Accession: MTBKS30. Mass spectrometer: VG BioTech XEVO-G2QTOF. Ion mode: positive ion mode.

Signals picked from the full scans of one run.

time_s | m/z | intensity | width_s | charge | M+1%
373 | 327.197 | 1.3e2 | 7 | - | -
373 | 121.100 | 1.3e2 | 8 | - | -
374 | 553.248 | 5.5e2 | 6 | - | -
374 | 1071.502 | 5.2e2 | 6 | - | -
374 | 365.138 | 4.1e2 | 6 | - | -
374 | 1059.517 | 3.9e2 | 5 | - | -
374 | 607.199 | 3.1e2 | 7 | - | -
374 | 417.243 | 2.7e2 | 5 | - | -
374 | 438.269 | 2.0e2 | 5 | - | -
375 | 449.233 | 4.4e2 | 8 | 1 | 43
375 | 467.238 | 3.5e2 | 10 | 1 | 34
375 | 487.267 | 2.4e2 | 14 | - | -
375 | 457.296 | 1.9e2 | 6 | - | -
375 | 583.216 | 1.3e2 | 15 | - | -
377 | 1055.500 | 5.8e2 | 6 | - | -
377 | 547.203 | 5.5e2 | 6 | - | -
377 | 451.245 | 5.1e2 | 6 | - | -
377 | 609.265 | 1.7e2 | 6 | - | -
377 | 147.932 | 1.4e2 | 4 | - | -
377 | 215.178 | 1.4e2 | 6 | - | -
377 | 585.252 | 1.3e2 | 6 | - | -
377 | 447.212 | 1.3e2 | 7 | - | -
378 | 547.190 | 4.5e2 | 6 | - | -
378 | 531.207 | 4.1e2 | 3 | - | -
378 | 424.299 | 2.5e2 | 4 | - | -
378 | 547.213 | 2.5e2 | 7 | - | -
378 | 421.246 | 1.6e2 | 7 | - | -
378 | 747.370 | 1.6e2 | 6 | - | -
378 | 203.174 | 1.6e2 | 9 | - | -
378 | 1055.472 | 1.5e2 | 8 | - | -
378 | 733.344 | 1.8e2 | 6 | - | -
379 | 567.228 | 6.8e2 | 6 | - | -
379 | 565.218 | 2.7e2 | 5 | - | -
379 | 169.122 | 2.0e2 | 3 | - | -
379 | 548.201 | 1.8e2 | 3 | - | -
379 | 421.259 | 1.3e2 | 4 | - | -
379 | 550.220 | 4.5e2 | 4 | - | -
379 | 393.321 | 4.1e2 | 5 | - | -
379 | 689.352 | 3.3e2 | 10 | - | -
379 | 409.263 | 1.6e2 | 6 | - | -
380 | 287.240 | 3.7e2 | 4 | - | -
380 | 393.308 | 2.2e2 | 8 | - | -
380 | 752.427 | 1.8e2 | 6 | - | -
380 | 473.288 | 1.5e2 | 3 | - | -
380 | 381.148 | 1.2e2 | 4 | - | -
381 | 978.555 | 4.9e2 | 3 | - | -
381 | 441.297 | 4.8e2 | 5 | - | -
381 | 311.240 | 3.5e2 | 4 | - | -
381 | 327.233 | 2.8e2 | 3 | - | -
381 | 435.267 | 1.9e2 | 7 | - | -
381 | 421.278 | 1.5e2 | 3 | - | -
381 | 302.220 | 1.3e2 | 4 | - | -
381 | 506.312 | 6.6e2 | 7 | 1 | 38
381 | 435.246 | 5.3e2 | 6 | - | -
381 | 691.380 | 4.9e2 | 7 | - | -
381 | 393.230 | 2.7e2 | 6 | - | -
381 | 203.179 | 2.7e2 | 3 | - | -
381 | 789.357 | 2.5e2 | 3 | - | -
381 | 135.116 | 1.8e2 | 10 | - | -
381 | 319.231 | 1.4e2 | 4 | - | -
382 | 527.227 | 3.0e2 | 7 | - | -
382 | 231.046 | 2.7e2 | 8 | - | -
383 | 452.261 | 5.0e2 | 6 | - | -
383 | 265.159 | 4.4e2 | 12 | - | -
383 | 485.242 | 2.0e2 | 7 | - | -
383 | 311.203 | 1.2e2 | 6 | - | -
384 | 283.168 | 6.3e2 | 5 | - | -
384 | 505.299 | 5.9e2 | 6 | - | -
384 | 525.230 | 5.2e2 | 5 | - | -
384 | 415.228 | 4.8e2 | 4 | 1 | 44
384 | 265.154 | 4.1e2 | 8 | - | -
384 | 530.310 | 3.0e2 | 5 | - | -
384 | 269.190 | 2.7e2 | 8 | - | -
384 | 975.541 | 2.4e2 | 5 | - | -
384 | 185.082 | 2.0e2 | 5 | - | -
384 | 110.017 | 2.0e2 | 7 | - | -
386 | 709.381 | 6.6e2 | 6 | - | -
386 | 444.313 | 2.3e2 | 6 | - | -
386 | 139.074 | 1.8e2 | 4 | - | -
386 | 149.929 | 1.5e2 | 9 | - | -
386 | 689.337 | 1.3e2 | 7 | - | -
386 | 269.226 | 6.8e2 | 12 | - | -
386 | 407.296 | 5.9e2 | 6 | - | -
386 | 173.134 | 1.6e2 | 5 | - | -
386 | 288.243 | 1.5e2 | 6 | - | -
386 | 256.211 | 1.5e2 | 2 | - | -
386 | 184.987 | 1.5e2 | 7 | - | -
386 | 339.106 | 1.5e2 | 10 | - | -
386 | 128.950 | 1.4e2 | 8 | - | -
386 | 186.958 | 1.4e2 | 17 | - | -
386 | 837.405 | 1.2e2 | 3 | - | -
387 | 680.397 | 5.2e2 | 3 | - | -
387 | 273.221 | 4.6e2 | 3 | - | -
387 | 681.416 | 3.1e2 | 2 | - | -
387 | 177.053 | 3.1e2 | 7 | - | -
387 | 657.365 | 1.9e2 | 3 | - | -
387 | 525.269 | 1.9e2 | 6 | - | -
387 | 170.089 | 1.7e2 | 4 | - | -
387 | 548.318 | 1.6e2 | 6 | - | -
387 | 443.321 | 6.5e2 | 7 | - | -
